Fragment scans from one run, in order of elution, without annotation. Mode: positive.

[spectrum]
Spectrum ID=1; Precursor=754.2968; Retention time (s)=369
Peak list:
102.0800:49
111.0860:3
113.0732:4
115.0892:3
117.1050:6
124.0955:47
131.0857:5
133.1022:100
134.1052:6
138.0488:3
146.1110:27
151.0763:2
155.1171:18
159.1204:3
160.0646:3
168.1264:7
175.1171:5
177.1330:50
178.1360:4
182.0797:3
199.1483:5
219.1480:2
221.1642:9
265.1946:2

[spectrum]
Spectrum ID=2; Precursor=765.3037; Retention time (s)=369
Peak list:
102.0798:48
111.0856:3
113.0730:4
115.0892:3
117.1045:7
124.0954:41
131.0853:6
133.1022:100
134.1052:6
138.0484:5
146.1110:29
151.0763:4
155.1174:25
159.1200:4
160.0643:4
168.1265:10
175.1168:7
177.1334:58
178.1364:4
182.0795:5
190.1423:3
199.1487:7
204.0956:4
219.1476:3
221.1648:12
265.1953:3

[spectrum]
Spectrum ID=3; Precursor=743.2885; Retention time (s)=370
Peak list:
102.0795:52
111.0875:3
113.0727:6
115.0895:3
117.1045:9
124.0951:42
131.0847:5
133.1014:100
134.1058:8
135.1187:3
138.0486:3
146.1107:27
155.1168:27
157.1025:2
159.1195:3
161.1378:4
162.0649:2
164.1221:3
168.1263:8
175.1173:6
177.1324:52
178.1353:8
182.0791:4
190.1405:3
199.1472:7
221.1633:7
243.1776:4
265.1994:3

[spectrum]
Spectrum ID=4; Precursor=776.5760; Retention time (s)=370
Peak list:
102.1147:53
111.1235:3
113.1114:4
115.1279:3
117.1447:6
124.1377:45
131.1304:6
133.1475:100
134.1508:6
138.0955:3
146.1605:26
151.1280:3
155.1702:19
159.1743:4
160.1189:4
168.1835:8
175.1763:6
177.1934:53
178.1966:3
182.1414:3
190.2060:3
199.2164:5
204.1649:2
219.2233:3
221.2392:9
265.2853:3

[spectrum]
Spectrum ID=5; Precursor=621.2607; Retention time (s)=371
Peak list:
102.1146:60
111.1235:4
113.1114:3
115.1279:3
117.1449:5
124.1375:40
131.1296:5
133.1472:100
134.1503:5
138.0954:3
146.1605:23
155.1699:16
159.1740:3
160.1189:2
168.1836:7
175.1760:5
177.1934:44
178.1972:3
199.2156:2
221.2391:5

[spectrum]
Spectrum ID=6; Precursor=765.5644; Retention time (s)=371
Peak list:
102.1142:41
111.1238:4
113.1118:4
115.1276:4
117.1438:6
124.1375:40
131.1301:6
133.1470:100
134.1510:5
146.1604:32
155.1693:25
159.1734:3
160.1182:2
168.1830:9
175.1757:8
177.1935:50
178.1970:5
182.1415:3
190.2064:3
199.2164:7
221.2387:9
265.2854:3

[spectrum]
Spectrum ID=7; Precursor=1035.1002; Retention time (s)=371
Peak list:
89.1004:3
102.1143:22
111.1234:4
113.1116:6
115.1277:3
117.1440:8
124.1372:31
131.1304:12
133.1471:100
134.1499:6
146.1601:20
155.1698:22
157.1566:3
159.1734:5
161.1907:4
168.1837:13
175.1767:12
177.1929:66
178.1964:5
190.2069:6
199.2156:12
201.2053:3
219.2227:5
221.2392:20
243.2626:4
265.2866:9
309.3326:5
353.3792:3

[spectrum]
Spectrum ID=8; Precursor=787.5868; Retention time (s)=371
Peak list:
102.1145:42
111.1233:3
113.1112:5
115.1281:2
117.1446:7
124.1377:42
131.1299:6
133.1473:100
134.1508:5
138.0952:3
146.1607:26
151.1276:3
155.1700:21
159.1741:4
160.1188:3
161.1910:2
168.1834:9
175.1762:6
177.1933:56
178.1967:4
182.1414:3
190.2063:3
199.2161:8
204.1646:2
219.2224:2
221.2393:11
265.2858:3

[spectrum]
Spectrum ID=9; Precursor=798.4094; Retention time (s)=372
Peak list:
102.0903:46
111.0969:3
113.0845:4
115.1005:3
117.1167:7
124.1082:44
131.0991:6
133.1157:100
134.1191:6
138.0629:2
146.1259:28
151.0915:3
155.1330:22
159.1361:3
160.0806:3
161.1525:2
168.1440:9
175.1344:8
177.1512:56
178.1544:4
182.0985:3
190.1608:4
199.1686:6
204.1157:3
219.1709:3
221.1869:12
265.2224:3

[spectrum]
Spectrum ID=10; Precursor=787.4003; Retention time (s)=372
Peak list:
102.0901:44
111.0973:3
113.0844:5
115.1017:4
117.1171:6
124.1078:47
131.0989:5
133.1154:100
134.1190:7
146.1255:33
151.0917:2
155.1325:24
159.1355:4
161.1512:2
168.1430:11
175.1344:6
177.1512:52
178.1544:4
182.0984:2
190.1610:3
199.1680:7
204.1156:2
219.1712:3
221.1859:11
243.2027:2
265.2218:3

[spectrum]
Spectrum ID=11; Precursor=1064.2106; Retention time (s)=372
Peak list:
102.0902:22
113.0845:6
115.1000:3
117.1165:9
124.1078:26
131.0988:7
133.1154:100
134.1187:5
146.1254:28
151.0915:2
155.1328:15
157.1197:3
159.1362:4
161.1522:3
168.1431:12
175.1350:12
177.1511:72
178.1542:5
190.1618:4
199.1686:11
201.1559:2
212.1787:3
219.1703:5
221.1861:21
243.2040:5
265.2230:7
309.2595:4
397.3290:3

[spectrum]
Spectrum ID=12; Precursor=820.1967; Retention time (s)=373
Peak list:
102.0617:41
111.0659:2
113.0531:5
115.0686:3
117.0837:8
124.0733:41
131.0619:7
133.0782:100
134.0811:7
138.0241:3
146.0846:30
151.0491:3
155.0894:22
159.0915:4
160.0357:4
161.1061:2
168.0963:11
175.0852:8
177.1017:60
178.1045:4
182.0473:3
190.1074:4
199.1128:9
204.0591:3
219.1090:3
221.1244:13
243.1364:2
265.1481:3

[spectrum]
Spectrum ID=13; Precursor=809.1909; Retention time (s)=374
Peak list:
102.0614:43
111.0661:3
113.0525:5
115.0681:2
117.0838:5
124.0731:43
131.0619:8
133.0778:100
134.0810:6
146.0848:32
151.0486:2
155.0893:20
159.0911:4
168.0960:10
175.0859:6
177.1011:52
178.1038:4
182.0479:2
190.1080:4
199.1124:7
219.1089:4
221.1245:11
265.1474:3

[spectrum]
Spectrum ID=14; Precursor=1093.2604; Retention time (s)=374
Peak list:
102.0612:21
113.0523:8
115.0681:3
117.0834:10
124.0730:23
131.0625:8
133.0779:100
134.0811:5
144.0668:2
146.0846:22
155.0892:16
157.0758:2
159.0914:4
161.1067:5
168.0962:13
175.0855:12
177.1011:64
178.1042:5
190.1079:6
199.1124:11
201.0996:3
219.1092:5
221.1246:20
243.1362:4
265.1483:8
309.1702:5
353.1942:3
397.2177:2

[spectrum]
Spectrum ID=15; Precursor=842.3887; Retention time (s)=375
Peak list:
102.0530:38
111.0567:3
113.0436:4
115.0582:2
117.0742:7
124.0629:43
131.0512:7
133.0672:100
134.0700:6
138.0125:3
146.0724:30
151.0367:4
155.0763:20
159.0781:4
160.0225:4
161.0936:2
168.0821:11
175.0708:9
177.0867:65
178.0889:4
182.0323:3
190.0924:3
199.0960:8
204.0419:3
219.0906:3
221.1062:12
265.1266:3

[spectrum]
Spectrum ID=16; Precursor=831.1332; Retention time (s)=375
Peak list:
102.0529:43
111.0559:3
113.0434:4
115.0581:3
117.0737:8
124.0626:43
131.0511:6
133.0668:100
134.0693:6
146.0727:28
151.0365:2
155.0765:20
159.0782:5
161.0935:2
168.0823:13
175.0712:7
177.0865:52
178.0893:4
190.0916:4
199.0957:9
219.0904:2
221.1060:12
243.1166:2
265.1258:4

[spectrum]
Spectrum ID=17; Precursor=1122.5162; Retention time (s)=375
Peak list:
102.0526:19
113.0428:7
115.0581:2
117.0741:7
124.0625:24
131.0512:11
133.0667:100
134.0694:6
146.0723:19
155.0760:13
157.0633:3
159.0779:5
161.0933:4
168.0826:11
175.0707:11
177.0864:64
178.0891:5
190.0916:7
199.0961:9
212.1011:3
219.0900:5
221.1062:17
222.1086:2
243.1152:4
265.1252:8
309.1441:5
353.1636:4
397.1833:2

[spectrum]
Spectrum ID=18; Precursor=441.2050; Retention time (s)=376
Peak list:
102.0519:19
116.9449:22
125.0089:15
133.0661:16
134.0650:14
138.0122:100
140.0080:19
143.0338:12
146.0100:21
146.0712:17
147.0157:73
151.0349:12
152.0356:19
158.9544:19
160.0214:51
160.9662:24
161.0244:20
169.9809:13
177.0865:25
178.9732:16
182.0311:17
189.0539:13
204.0433:26
204.9849:36
221.1045:15
230.9963:15
249.0054:15
293.0183:13

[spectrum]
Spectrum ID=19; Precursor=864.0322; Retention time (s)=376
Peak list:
102.0395:40
111.0419:3
113.0284:5
115.0433:3
117.0587:8
124.0464:41
131.0337:8
133.0494:100
134.0519:7
137.9943:2
146.0532:31
151.0166:4
155.0558:22
159.0570:4
160.0006:3
161.0716:2
168.0596:12
175.0473:9
177.0630:69
178.0656:5
182.0076:4
190.0668:5
199.0696:8
204.0146:3
219.0609:4
221.0766:13
265.0899:4
309.1046:2

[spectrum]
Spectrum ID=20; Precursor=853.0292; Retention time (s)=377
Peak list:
102.0391:39
111.0420:4
113.0279:6
115.0430:3
117.0578:7
124.0461:41
131.0335:7
133.0490:100
134.0517:6
146.0528:32
155.0557:20
159.0565:4
160.0015:2
161.0729:3
168.0596:10
175.0474:7
177.0627:58
178.0656:4
182.0076:3
190.0671:4
199.0696:9
204.0153:2
219.0623:3
221.0758:13
243.0837:2
265.0904:4
309.1044:2

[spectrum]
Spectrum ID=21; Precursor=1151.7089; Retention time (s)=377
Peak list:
102.0390:16
113.0278:5
115.0433:3
117.0582:8
124.0460:21
131.0337:9
133.0490:100
134.0512:5
146.0528:17
155.0556:13
157.0412:3
159.0568:5
161.0716:5
168.0597:10
175.0477:12
177.0625:64
178.0652:5
190.0659:6
199.0695:7
201.0551:3
212.0734:2
219.0606:6
221.0767:17
243.0826:4
265.0896:8
309.1051:5
353.1184:3
397.1308:3

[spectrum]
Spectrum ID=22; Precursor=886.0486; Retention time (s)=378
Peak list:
102.0405:34
113.0296:5
115.0445:3
117.0596:6
124.0473:39
131.0349:7
133.0506:100
134.0529:5
137.9954:3
146.0546:29
151.0182:5
155.0572:20
159.0590:4
160.0027:4
161.0740:3
168.0617:11
175.0494:9
177.0646:67
178.0672:5
182.0095:4
190.0691:5
199.0716:9
204.0171:4
219.0631:3
221.0786:15
243.0865:3
265.0927:6
309.1066:3

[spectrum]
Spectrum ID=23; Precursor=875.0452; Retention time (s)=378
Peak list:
102.0402:40
111.0432:3
113.0293:6
115.0447:3
117.0596:7
124.0473:42
131.0348:7
133.0505:100
134.0535:6
146.0543:32
151.0198:2
155.0573:19
157.0443:2
159.0581:4
160.0017:2
161.0734:3
168.0613:8
175.0487:10
177.0643:59
178.0674:5
182.0099:3
190.0687:4
199.0713:9
204.0184:3
219.0622:4
221.0784:13
265.0932:5
309.1059:2

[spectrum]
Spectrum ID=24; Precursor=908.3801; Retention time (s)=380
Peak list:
102.0486:34
111.0520:3
113.0382:6
115.0538:3
117.0688:6
124.0574:33
131.0455:8
133.0614:100
134.0645:5
138.0062:3
146.0663:31
151.0302:5
155.0699:18
159.0716:4
160.0150:4
161.0865:3
168.0751:12
175.0633:10
177.0791:68
178.0816:5
182.0246:5
190.0837:5
199.0879:9
204.0337:3
219.0812:3
221.0966:16
243.1052:3
265.1143:5

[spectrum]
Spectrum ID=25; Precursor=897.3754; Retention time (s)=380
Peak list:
102.0482:35
111.0509:3
113.0381:6
115.0545:3
117.0686:8
124.0572:38
131.0455:7
133.0610:100
134.0640:5
138.0067:2
146.0662:25
151.0300:3
155.0694:20
159.0710:5
160.0149:3
161.0870:3
168.0747:10
175.0633:8
177.0789:52
178.0818:4
182.0235:3
190.0844:4
199.0874:8
204.0330:2
219.0815:4
221.0966:15
243.1045:3
265.1145:4

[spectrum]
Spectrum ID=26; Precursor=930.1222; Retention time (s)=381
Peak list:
102.0468:32
113.0365:6
115.0521:4
117.0674:8
124.0554:33
131.0433:9
133.0591:100
134.0613:5
138.0043:3
146.0638:27
151.0278:5
155.0671:19
157.0530:3
159.0687:4
160.0128:5
161.0839:4
168.0724:11
175.0602:9
177.0762:63
178.0786:5
182.0212:4
190.0805:6
199.0842:9
204.0292:5
219.0769:4
221.0929:16
265.1094:7
309.1264:3

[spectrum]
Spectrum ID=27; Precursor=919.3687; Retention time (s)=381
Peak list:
102.0467:34
111.0507:3
113.0365:8
117.0664:10
124.0552:38
131.0431:11
133.0588:100
134.0622:7
138.0032:4
146.0636:34
151.0276:3
155.0673:25
159.0681:5
160.0128:3
161.0832:3
166.0555:5
168.0717:15
175.0603:11
177.0757:64
178.0778:7
182.0214:5
190.0797:8
199.0836:8
204.0291:4
219.0764:6
221.0932:15
265.1103:6
309.1290:3

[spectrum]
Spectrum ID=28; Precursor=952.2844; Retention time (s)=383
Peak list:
102.0363:26
113.0251:6
115.0404:3
117.0552:9
124.0428:32
131.0303:7
133.0454:100
134.0484:7
144.0320:5
146.0488:26
151.0117:6
155.0511:17
159.0527:4
159.9955:6
161.0673:4
168.0554:10
175.0418:11
177.0577:58
178.0607:6
182.0031:8
190.0614:5
199.0641:8
204.0079:7
219.0551:4
221.0702:16
226.0161:4
265.0828:6
309.0941:4

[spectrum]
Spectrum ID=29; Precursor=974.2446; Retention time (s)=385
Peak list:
102.0318:23
113.0197:9
115.0326:5
117.0499:10
124.0364:44
131.0240:10
133.0390:100
134.0419:5
137.9829:5
144.0252:9
146.0423:28
151.0056:6
155.0440:22
159.0448:7
159.9878:6
161.0620:6
166.0310:7
168.0476:18
175.0342:14
177.0495:70
178.0527:7
181.9944:7
190.0520:9
199.0555:10
203.9987:7
221.0604:19
243.0638:6
265.0712:6

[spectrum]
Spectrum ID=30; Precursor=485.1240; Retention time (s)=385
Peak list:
51.9487:13
89.0320:11
102.0307:42
115.0354:14
116.0388:11
117.0510:12
119.0337:12
124.0358:18
124.9847:13
131.0190:22
133.0386:100
134.0410:31
137.9828:21
146.0456:11
146.9842:15
155.0438:16
155.0625:14
159.0436:16
159.9924:22
160.9909:12
164.0439:11
177.0493:69
181.9939:11
193.9803:12
195.0197:13
199.0501:12
204.9415:13
221.0611:11

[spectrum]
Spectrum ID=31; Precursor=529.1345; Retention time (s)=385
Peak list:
102.0301:18
112.9938:14
116.9194:10
121.9993:10
124.0389:21
124.9798:14
133.0379:28
136.9877:16
137.9834:100
146.0393:13
146.9861:73
158.9917:15
159.9883:74
160.9343:14
174.0089:19
177.0503:24
181.9944:50
182.9954:17
203.9998:35
204.9422:31
218.0217:11
226.0013:10
231.9394:10
248.9525:22
287.9633:11
292.9603:21
336.9732:11
380.9940:10

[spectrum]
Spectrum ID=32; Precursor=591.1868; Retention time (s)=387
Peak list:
102.0382:59
111.0403:5
113.0268:3
115.0424:4
117.0565:5
124.0447:44
131.0316:4
133.0474:100
134.0499:6
137.9924:21
144.0343:6
146.0511:26
146.9949:9
151.0146:5
155.0536:17
159.0553:3
159.9988:14
166.0411:4
168.0576:8
175.0441:5
177.0607:47
178.0636:4
182.0053:12
199.0672:4
204.0117:7
204.9556:5
221.0736:8
525.1345:2

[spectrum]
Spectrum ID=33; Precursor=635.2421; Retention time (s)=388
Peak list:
102.0450:39
120.0527:10
124.0524:37
131.0395:15
133.0560:60
138.0010:100
139.0037:10
145.0216:10
146.0607:28
147.0047:77
151.0246:32
160.0092:95
160.9524:12
166.0520:13
177.0712:57
178.9588:11
182.0177:81
188.0623:13
204.0261:60
204.9702:28
221.0877:13
226.0340:19
235.0381:11
248.0429:12
248.9867:23
274.9954:10
469.0676:12
601.1196:11

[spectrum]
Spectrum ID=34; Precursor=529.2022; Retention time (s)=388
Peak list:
102.0447:69
113.0108:6
124.0521:40
124.9957:8
128.0157:5
131.0402:5
133.0561:100
134.0596:6
137.0222:5
138.0015:71
144.0434:8
146.0608:22
147.0038:36
151.0237:5
155.0645:15
160.0090:36
160.9549:5
161.0137:6
168.0694:8
174.0338:6
175.0566:6
177.0725:44
178.9626:6
182.0175:23
204.0267:11
204.9696:19
221.0888:9
248.9871:10

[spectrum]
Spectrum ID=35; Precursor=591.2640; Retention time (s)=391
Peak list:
102.0517:51
117.0715:16
124.0597:47
128.0236:16
133.0647:100
138.0108:53
146.0704:31
147.0149:41
151.0363:37
155.0734:22
160.0197:66
160.9663:27
166.0617:30
177.0834:62
178.9703:19
182.0311:37
183.0323:17
186.9767:15
195.0525:22
203.9747:21
204.0397:55
204.9818:18
221.1032:17
226.0515:20
230.9910:19
249.0014:17
293.0201:19
381.0563:18

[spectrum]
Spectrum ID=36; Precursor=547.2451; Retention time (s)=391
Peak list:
102.0514:100
111.0534:12
117.0226:10
119.0212:11
124.0609:55
125.0044:11
133.0649:89
138.0102:52
146.0699:25
147.0152:31
151.0365:11
155.0737:17
159.0219:12
159.0755:8
160.0202:42
173.0241:8
174.0430:12
177.0838:54
178.0861:9
182.0318:17
183.0382:10
191.0332:8
199.0910:9
204.0392:16
204.9842:12
226.0506:11
249.0049:11
293.0169:8

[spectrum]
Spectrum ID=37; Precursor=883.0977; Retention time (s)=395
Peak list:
102.0481:20
120.0727:100
129.0936:61
157.0858:11
159.0657:14
173.1166:17
186.1115:12
187.0573:17
187.1310:15
205.0869:12
215.1247:19
216.0833:30
227.0868:11
242.1334:14
259.0895:21
277.0993:15
286.1210:12
356.1230:19
630.3795:11
716.3951:31
716.8966:26
717.3961:14
772.9321:16
773.4366:12
823.4549:29
823.9570:27
824.4556:15
840.3320:13

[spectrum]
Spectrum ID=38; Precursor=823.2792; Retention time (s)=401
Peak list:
110.0670:50
120.0750:57
129.0967:100
130.0594:32
132.0740:16
136.0688:76
153.0942:15
157.0910:14
159.0842:56
167.0741:13
169.1252:18
171.1051:15
173.1195:14
183.1407:26
185.0827:16
201.1129:16
211.1323:13
213.0785:14
223.0987:14
226.1441:21
250.1066:11
260.1275:12
270.1676:14
286.1249:12
312.1418:13
812.3967:25
812.7313:22
813.0630:23

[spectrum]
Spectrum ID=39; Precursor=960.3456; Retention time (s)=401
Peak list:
110.0664:41
120.0752:29
129.0962:100
130.0588:32
132.0737:14
136.0692:53
157.0894:18
159.0843:60
167.0738:15
169.1254:19
183.1406:28
185.0829:21
200.1302:14
211.1323:15
213.0769:23
242.1381:14
260.1294:14
270.1674:15
272.1094:23
288.1206:14
397.2205:14
500.2120:38
593.2749:14
609.8000:15
812.3939:25
812.7314:37
813.0629:38
813.3986:23

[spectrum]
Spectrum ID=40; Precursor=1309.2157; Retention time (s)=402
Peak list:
110.0673:39
120.0745:100
129.0951:96
130.0578:27
132.0939:46
136.0693:55
157.0898:32
159.0831:86
171.1060:30
183.1382:25
189.1146:45
200.0935:25
201.1114:54
203.0947:34
211.1346:26
213.0764:33
217.0737:32
226.1082:24
249.1460:26
284.1110:62
500.2163:35
656.5589:31
657.0653:27
678.3300:25
685.0795:38
785.6405:25
812.7300:26
974.4783:24

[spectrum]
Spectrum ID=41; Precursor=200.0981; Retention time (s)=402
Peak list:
106.0609:18
107.0680:17
108.0400:24
109.0483:100
110.0503:20
128.0561:2
142.0093:3
149.0175:4
152.0558:3
154.0629:2
155.0609:2
155.0800:5
165.0649:3
166.0643:4
167.0663:4
168.0491:4
180.0752:5
181.0834:3
182.0890:4
183.0688:2
185.0753:15
186.0821:4
198.0825:5
200.0993:50

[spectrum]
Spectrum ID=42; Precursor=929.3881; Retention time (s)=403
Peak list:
110.0668:57
120.0752:51
129.0964:100
130.0605:65
133.0794:31
136.0700:64
144.0700:17
157.0891:23
159.0849:85
167.0757:26
169.0890:20
177.1046:26
183.1417:27
185.0862:27
213.0780:20
240.1220:18
252.1209:24
254.1009:19
260.1296:15
270.1699:17
288.1273:22
312.1417:23
313.1743:16
357.1590:20
500.2143:29
812.7303:32
813.0699:30
813.3951:25

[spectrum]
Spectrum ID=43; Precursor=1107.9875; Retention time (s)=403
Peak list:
101.0660:21
110.0665:40
120.0757:66
129.0966:100
130.0587:17
136.0702:61
141.0961:17
146.0880:18
157.1251:16
159.0847:49
169.0885:17
173.1214:16
183.1434:22
185.0859:19
189.1161:31
198.1129:15
201.1137:16
225.0941:16
272.1147:17
284.1133:18
312.1414:16
500.2139:19
501.2130:17
581.2681:16
812.3945:20
812.7373:16
813.0709:22
841.7218:15

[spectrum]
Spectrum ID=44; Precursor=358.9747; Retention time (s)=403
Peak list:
149.0172:100
150.0200:4
175.9787:5
177.0472:14
179.9869:5
184.9799:6
193.9847:27
194.9662:3
194.9864:5
202.9897:20
204.9508:4
204.9859:3
207.9981:7
211.9922:4
217.0072:4
220.9441:12
222.0159:6
222.9574:6
222.9951:4
231.0207:3
234.9921:3
236.0271:3
238.9537:20
250.0452:7
266.9834:3
277.0242:4
279.0197:17
295.0149:6

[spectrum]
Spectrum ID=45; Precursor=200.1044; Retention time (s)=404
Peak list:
89.0416:4
106.0629:16
107.0727:12
108.0434:13
109.0506:100
110.0540:9
113.9609:6
121.0302:4
132.9689:4
139.0609:4
144.0853:5
148.9856:4
149.0214:42
150.9803:6
153.0650:4
155.0858:4
160.9677:5
167.0688:4
178.9697:5
180.9644:4
183.0600:6
184.0705:8
185.0817:14
193.9746:4
194.9741:5
196.9704:6
198.0854:5
200.1037:35

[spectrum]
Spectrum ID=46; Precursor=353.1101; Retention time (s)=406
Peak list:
93.9880:6
102.9932:5
111.9972:7
121.0026:10
130.0085:17
139.0137:9
149.0214:29
150.0256:4
167.9939:18
172.0083:3
176.9990:20
177.0515:4
181.0117:5
186.0049:39
195.0102:100
196.0120:5
204.0149:44
207.0307:5
209.0260:7
214.0341:4
222.9871:4
223.0403:13
225.0401:5
233.0072:5
243.0510:4
251.0197:6
251.0717:3
269.0295:6

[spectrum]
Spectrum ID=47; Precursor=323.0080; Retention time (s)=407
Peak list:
93.0333:2
101.0741:4
105.0330:2
121.0215:4
144.9902:3
149.0172:100
150.0210:12
160.9616:5
164.9589:8
166.9716:3
167.0317:2
177.0493:11
178.9712:9
190.9777:4
192.9558:3
196.9830:5
204.9492:14
205.9538:3
208.9755:3
222.9593:10
222.9969:3
223.9975:2
225.0412:3
241.0067:3
243.0420:4
248.9386:3
266.9513:3
279.0231:6

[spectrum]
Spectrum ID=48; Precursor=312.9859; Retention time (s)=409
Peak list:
88.1224:10
97.9668:11
105.0318:14
105.0676:10
116.9400:11
121.0248:18
124.0813:12
133.9686:12
149.0197:100
161.0017:10
166.9346:11
167.9919:15
176.9719:30
177.0455:12
178.0494:10
185.9463:15
188.9781:10
197.1308:12
202.9729:17
207.0227:11
225.0304:12
229.9774:15
230.8826:12
240.9061:20
254.8965:11
265.1692:19
268.9145:11
271.9709:13

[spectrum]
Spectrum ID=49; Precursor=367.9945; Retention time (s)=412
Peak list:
121.0263:16
124.0781:8
126.8366:7
129.9539:6
149.0219:100
150.0042:9
150.0245:10
155.0340:7
156.8909:8
166.9696:7
177.0684:7
177.9680:12
178.9514:7
183.0672:7
184.0771:8
196.9513:7
204.9542:7
207.0263:6
222.9679:8
225.0048:9
225.0535:7
237.9944:7
245.8898:7
251.0513:8
285.8522:6
295.1109:8
300.8929:7
311.9540:7

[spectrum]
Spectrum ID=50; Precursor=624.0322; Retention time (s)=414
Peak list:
393.9687:3
413.9761:2
455.9865:3
475.9924:3
477.9892:5
540.0053:12
558.0156:5
622.0291:100
624.0323:2

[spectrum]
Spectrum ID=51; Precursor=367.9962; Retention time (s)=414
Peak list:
105.0369:9
107.0840:9
119.0517:10
121.0305:9
121.0992:12
129.0682:9
149.0224:100
150.0268:23
151.0321:11
155.9897:10
163.9870:10
167.9949:9
168.0336:8
175.0075:10
177.0575:15
184.8751:9
189.0237:13
195.0083:9
197.9809:9
198.9498:9
204.0172:17
213.9622:10
215.1793:8
225.0375:10
234.9986:16
309.1386:10
311.0866:8
345.8651:8

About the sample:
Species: Homo sapiens
Instrument: maXis
Study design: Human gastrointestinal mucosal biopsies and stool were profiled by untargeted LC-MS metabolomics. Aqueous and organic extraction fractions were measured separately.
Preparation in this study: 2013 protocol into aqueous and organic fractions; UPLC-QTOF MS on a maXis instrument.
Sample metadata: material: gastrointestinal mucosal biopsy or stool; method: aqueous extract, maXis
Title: Human dataset
Tags: Human, Gastrointestinal tract
